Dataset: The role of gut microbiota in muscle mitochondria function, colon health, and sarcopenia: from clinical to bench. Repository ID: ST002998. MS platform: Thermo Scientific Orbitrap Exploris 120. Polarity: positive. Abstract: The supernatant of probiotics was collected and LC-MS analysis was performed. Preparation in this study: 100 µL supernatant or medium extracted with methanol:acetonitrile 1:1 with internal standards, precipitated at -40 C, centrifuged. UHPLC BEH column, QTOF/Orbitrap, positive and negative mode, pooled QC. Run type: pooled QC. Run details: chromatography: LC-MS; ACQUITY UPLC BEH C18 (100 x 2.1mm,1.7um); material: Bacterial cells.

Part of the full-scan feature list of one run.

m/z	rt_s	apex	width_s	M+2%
782.5	39	1.3e8	4	7
516.3	39	1.1e8	5	4
783.0	39	1.1e8	4	-
298.1	39	4.3e7	3	-
769.5	39	1.5e7	5	-
770.0	39	1.1e7	5	-
781.5	39	9.9e6	5	-
560.3	40	1.7e8	5	-
476.3	40	1.6e8	4	4
804.5	40	1.4e8	5	-
805.0	40	1.2e8	5	-
228.1	40	4.0e7	3	-
211.1	40	2.1e7	3	-
768.5	40	1.3e7	4	-
746.5	40	1.1e7	5	-
481.3	40	8.6e6	4	-
769.0	40	8.3e6	5	-
826.5	40	1.3e8	5	5
827.0	40	1.1e8	5	-
791.5	40	1.5e7	5	-
790.5	40	1.3e7	5	-
813.5	41	1.3e7	5	-
262.1	41	1.1e7	3	26
814.0	41	1.1e7	5	-
812.5	41	1.1e7	4	-
825.5	41	1.0e7	6	-
826.0	41	9.6e6	5	-
791.0	41	9.1e6	5	-
604.4	42	2.3e8	5	7
520.3	42	2.0e8	4	5
848.6	42	1.1e8	7	-
849.1	42	9.1e7	7	-
525.3	42	1.8e7	3	-
835.5	42	1.1e7	11	-
813.0	42	8.3e6	5	-
836.0	42	7.7e6	11	-
242.1	42	4.4e7	6	-
225.1	42	2.1e7	5	-
564.4	43	1.8e8	6	6
569.3	43	1.4e7	5	-
170.1	44	2.2e8	7	1
74.1	44	1.6e8	3	-
152.1	44	1.8e7	7	19
648.4	45	1.8e8	7	8
251.1	45	4.6e7	5	-
872.1	45	1.3e7	11	-
613.3	45	1.2e7	5	-
72.0	45	7.8e6	7	-
601.4	46	1.5e7	11	-
586.4	46	1.2e7	8	-
601.7	46	1.1e7	10	-
586.7	46	1.0e7	9	-
608.4	46	1.8e8	5	7
601.1	46	1.9e7	10	-
164.1	46	1.0e7	5	-
355.2	46	8.0e6	5	-
692.4	47	2.0e8	7	9
188.1	47	9.6e6	3	-
76.9	47	8.9e6	5	-
184.1	48	1.5e7	5	-
857.6	48	8.6e6	10	-
285.1	48	8.2e6	5	-
834.5	48	7.8e6	11	-
720.4	48	8.8e6	4	11
652.4	49	1.6e8	5	9
870.6	49	6.5e7	11	8
892.6	49	6.3e7	10	8
893.1	49	5.7e7	10	-
871.1	49	5.3e7	11	-
914.6	49	4.5e7	9	10
879.6	49	8.4e6	10	-
214.1	49	7.8e6	5	-
680.4	49	7.8e6	4	-
229.1	49	7.2e6	4	-
736.4	50	1.6e8	7	11
915.1	50	4.2e7	9	-
764.5	50	8.9e6	4	13
878.6	50	7.6e6	11	-
72.5	50	7.2e6	6	-
199.1	50	4.0e7	8	-
377.2	51	4.6e7	9	-
368.7	51	1.3e7	9	-
377.7	52	1.7e7	8	-
301.1	52	8.9e6	5	-
630.7	53	2.5e7	9	-
630.4	53	2.5e7	9	-
616.1	53	2.3e7	13	-
615.7	53	2.1e7	13	-
631.1	53	1.5e7	10	-
399.2	54	1.3e8	7	-
696.4	54	1.3e8	8	9
780.5	54	1.0e8	7	-
399.7	54	5.3e7	7	-
936.6	54	3.1e7	12	-
357.2	54	2.4e7	6	-
167.1	54	2.1e7	5	-
390.7	54	1.8e7	7	-
616.4	54	1.3e7	13	-
348.7	54	9.2e6	5	-
226.1	54	8.3e6	5	-
357.7	54	8.2e6	6	-
391.2	54	8.1e6	7	-
276.1	54	6.7e7	5	-
259.1	54	1.8e7	6	-
212.1	55	3.4e7	5	-
195.1	55	3.9e7	5	-
181.1	55	2.1e7	6	-
245.1	56	1.1e8	5	4
740.5	56	5.1e7	8	11
937.1	56	2.5e7	16	-
379.2	57	4.8e7	9	-
185.1	57	3.3e7	4	-
958.6	57	1.5e7	17	-
645.8	57	1.1e7	11	-
370.7	57	1.0e7	9	-
235.1	57	3.0e8	2	-
379.7	57	1.9e7	8	-
421.3	59	1.0e8	10	-
824.5	59	4.6e7	8	-
421.8	59	4.4e7	10	-
959.1	59	1.6e7	16	-
412.7	59	8.9e6	11	-
111.0	60	1.3e8	3	-
83.0	60	3.3e7	3	-
235.1	62	2.2e9	7	1
257.1	62	9.7e6	8	-
784.5	63	1.5e7	11	-
251.1	64	2.6e8	8	1
401.3	64	4.4e7	13	-
401.8	64	1.5e7	13	-
285.1	65	3.3e7	7	-
868.5	65	1.5e7	12	-
443.3	67	1.0e8	10	-
443.8	67	4.5e7	10	-
212.1	69	4.7e7	5	-
659.8	69	1.5e7	15	-
195.1	69	7.8e6	5	-
423.3	70	4.2e7	10	-
423.8	70	1.7e7	10	-
645.4	70	1.5e7	26	-
660.1	70	1.4e7	15	-
645.1	70	1.4e7	16	-
660.4	70	1.1e7	15	-
959.1	70	1.1e7	20	-
674.4	71	1.3e7	16	-
165.1	71	8.8e6	9	-
215.1	71	9.9e6	6	-
184.1	71	8.3e6	6	-
465.3	73	8.2e7	11	-
465.8	73	4.1e7	10	-
245.1	73	2.3e7	6	-
445.3	74	2.4e7	11	-
136.1	74	2.2e7	2	-
674.8	74	1.3e7	15	-
689.5	74	8.4e6	11	-
736.4	74	8.2e6	12	-
199.1	74	8.1e6	6	-
675.1	74	7.9e6	15	-
237.1	75	4.8e7	7	-
487.8	75	1.8e7	13	5
487.3	77	3.8e7	14	-
445.8	77	1.0e7	12	-
136.1	77	1.0e8	6	-
269.1	78	1.4e7	7	4
278.1	80	1.1e7	5	-
104.1	82	7.9e6	3	-
219.1	83	8.4e6	5	-
122.1	83	9.7e6	4	-
105.1	83	9.5e6	4	-
467.3	83	8.3e6	17	-
114.1	86	4.0e8	7	-
227.1	86	6.1e7	5	-
250.1	86	1.5e7	6	-
509.3	87	1.9e7	11	-
509.8	87	9.8e6	11	-
137.0	89	6.0e7	7	-
159.0	89	8.2e6	5	-
981.1	89	8.1e6	9	-
980.6	89	8.0e6	9	-
404.1	89	1.4e7	5	-
268.1	90	9.0e8	5	1
531.3	91	1.1e7	10	-
229.1	95	8.7e6	5	-
201.1	97	8.8e6	4	-
235.1	99	1.1e8	2	-
279.2	99	4.0e7	3	1
689.1	100	8.4e6	5	-
689.5	100	8.4e6	5	-
553.3	101	9.7e6	9	-
704.1	101	9.2e6	8	-
703.8	101	8.8e6	8	-
465.3	101	8.5e6	9	-
257.1	103	1.2e7	6	-
235.1	103	9.7e8	5	1
166.1	103	1.0e7	5	-
344.3	104	1.8e7	6	-
275.2	104	1.5e7	5	-
487.3	104	9.2e6	10	-
297.2	104	8.0e6	5	-
575.3	105	7.9e6	9	-
245.2	105	6.1e7	3	-
718.8	106	1.0e7	10	-
102.1	106	9.5e6	34	-
718.5	106	9.1e6	9	-
292.1	107	2.4e7	4	-
209.1	107	2.3e7	4	-
733.5	107	7.6e6	9	-
245.2	109	1.6e8	5	1
265.2	109	7.9e7	3	-
261.1	109	1.6e7	5	-
263.1	110	8.9e7	4	-
112.1	111	8.6e6	5	-
301.1	111	4.2e7	4	2
318.2	111	1.9e7	5	-
115.1	112	1.7e8	4	-
70.1	112	8.9e6	4	-
251.1	113	4.5e7	5	-
330.2	114	1.3e7	5	-
314.2	115	1.1e7	5	-
200.1	115	7.6e6	6	-
231.2	116	2.6e7	2	-
329.1	116	1.8e7	3	-
209.1	119	1.5e8	5	-
376.2	119	1.3e7	15	-
496.3	119	8.1e6	11	-
231.2	119	5.3e8	4	1
518.3	121	1.5e7	9	2
304.2	121	1.2e7	4	-
518.8	121	7.5e6	10	7
249.1	123	3.0e7	4	-
540.3	124	2.4e7	11	-
540.8	124	1.3e7	10	5
563.3	127	7.4e6	11	8
129.1	127	1.3e7	4	-
295.2	129	1.6e7	5	-
308.2	129	1.4e7	3	4
137.0	129	1.2e7	4	-
419.2	129	1.1e7	3	-
584.4	129	5.3e7	11	-
562.3	129	3.3e7	11	-
584.9	129	2.9e7	11	-
562.8	129	2.0e7	10	-
302.2	129	9.4e6	5	-
427.3	130	1.6e7	4	4
217.2	132	6.6e7	3	-
558.3	132	2.4e7	5	-
267.1	132	7.8e6	3	-
121.1	133	4.9e7	5	-
138.1	133	2.2e7	5	-
195.1	133	1.4e7	4	-
124.0	134	8.6e6	3	-
548.3	134	8.1e6	4	-
628.4	135	1.3e8	5	1
628.9	135	8.7e7	6	-
606.4	135	8.3e7	9	-
606.9	135	4.9e7	9	-
411.3	135	4.5e7	4	-
314.1	135	7.6e6	3	-
650.4	136	1.6e8	5	2
672.4	136	1.5e8	7	-
650.9	136	1.0e8	5	-
672.9	136	9.9e7	7	-
491.3	136	3.0e7	5	5
215.1	136	1.5e7	3	-
342.2	136	1.4e7	11	-
552.4	136	1.0e7	5	-
886.2	136	8.3e6	3	-
332.2	137	2.6e7	4	-
473.3	137	2.4e7	3	-
288.2	137	1.3e7	4	-
243.1	137	8.4e6	3	18
152.1	138	1.6e7	4	-
281.1	138	1.2e7	3	-
912.5	140	7.4e6	4	-
716.4	140	1.4e8	6	2
694.4	140	1.3e8	8	-
716.9	140	1.0e8	6	2
694.9	140	9.0e7	8	2
889.5	140	2.6e7	7	16
911.5	141	1.7e7	5	14
738.4	142	1.5e8	11	-
738.9	142	1.0e8	11	-
761.0	142	8.5e7	11	-
761.5	142	3.7e7	11	-
636.3	142	8.6e6	5	-
203.1	143	5.6e7	4	-
237.1	143	1.2e7	4	-
223.1	144	1.2e7	3	-
263.1	144	5.6e7	4	-
233.1	144	4.3e7	5	-
487.2	144	1.1e7	3	-
760.5	145	1.1e8	11	-
782.5	145	7.2e7	11	-
783.0	145	5.5e7	9	-
288.2	145	1.5e7	3	-
762.0	145	1.3e7	10	-
804.5	146	5.5e7	10	-
805.0	146	4.3e7	10	-
542.3	146	2.8e7	8	-
542.7	146	2.1e7	9	-
527.7	146	2.1e7	9	-
528.0	146	1.6e7	9	-
513.0	146	1.0e7	10	-
543.0	146	9.9e6	9	-
513.3	146	9.7e6	7	-
528.3	146	7.9e6	6	-
557.0	146	2.6e7	10	-
212.1	148	2.3e7	4	-
806.0	148	7.6e6	10	-
826.5	148	4.3e7	10	-
848.5	148	2.9e7	9	-
849.0	148	2.8e7	9	-
571.7	149	3.1e7	9	-
586.4	149	2.5e7	9	-
586.7	149	2.4e7	8	-
557.3	149	2.4e7	10	-
572.0	149	2.2e7	9	-
293.2	149	2.0e7	3	-
871.0	149	1.8e7	9	-
461.2	149	1.5e7	4	-
572.4	149	1.3e7	10	-
557.7	149	1.2e7	10	-
229.2	150	3.4e7	4	-
328.2	151	4.2e7	5	3
225.1	151	3.3e7	3	-
601.0	151	1.6e7	9	-
892.5	151	1.4e7	9	-
616.0	151	1.2e7	7	-
601.7	151	8.1e6	9	-
385.2	152	1.1e8	4	3
827.0	152	3.5e7	10	-
769.5	152	2.8e7	3	10
870.5	152	2.0e7	9	-
827.5	152	1.7e7	10	-
615.7	152	1.4e7	7	-
712.5	152	1.4e7	3	-
849.5	152	1.3e7	9	6
407.2	152	1.2e7	4	-
893.0	152	1.2e7	9	-
914.5	152	8.9e6	7	-
439.3	152	8.0e6	14	-
233.1	153	3.4e7	4	-
302.1	153	8.9e6	4	-
601.4	154	1.7e7	8	-
587.0	154	1.0e7	9	-
627.3	155	3.4e7	9	-
166.1	155	1.1e7	3	-
630.7	155	9.9e6	6	-
630.4	155	9.6e6	7	-
915.1	155	8.4e6	7	-
616.4	155	7.4e6	8	-
399.3	156	7.5e6	6	-
253.1	156	8.7e6	4	-
166.1	157	6.4e8	3	-
120.1	157	1.5e8	3	-
251.1	157	1.0e7	3	-
255.2	158	3.4e7	3	-
289.2	158	2.5e7	3	-
188.1	159	2.2e8	3	-
132.1	159	1.6e8	2	-
205.1	159	1.5e8	3	-
130.1	159	4.9e7	3	-
203.1	159	4.4e7	3	-
70.1	159	8.5e6	3	-
112.1	159	7.8e6	3	-
700.4	160	1.2e7	3	9
189.1	160	5.6e7	7	-
496.3	160	3.7e7	4	5
284.1	160	2.2e7	3	5
518.3	160	1.1e7	5	-
152.1	160	8.2e6	3	-
132.1	161	5.4e8	3	-
86.1	161	2.0e8	3	-
219.1	161	5.9e7	5	-
223.1	161	1.5e7	3	-
215.1	161	1.5e7	3	-
294.1	161	1.4e7	3	-
562.3	162	2.3e7	4	6
689.4	162	2.1e7	5	9
104.1	163	1.1e8	4	-
229.2	163	5.9e7	3	-
252.1	163	7.5e6	3	-
221.2	164	6.0e7	3	-
118.1	165	3.2e8	4	-
235.2	165	1.9e8	3	-
330.1	165	9.2e6	3	-
257.1	166	7.7e6	4	-
246.2	166	9.5e6	4	-
132.1	167	2.7e8	2	-
86.1	167	1.2e8	3	-
247.2	168	3.3e7	5	-
397.2	168	1.3e7	3	-
528.3	168	7.9e6	3	-
132.1	168	1.8e8	3	1
530.3	168	9.3e7	5	5
552.3	168	9.1e6	4	-
270.2	169	8.5e6	5	-
150.1	170	2.6e7	2	-
279.1	170	1.1e7	6	-
652.4	171	2.4e8	4	8
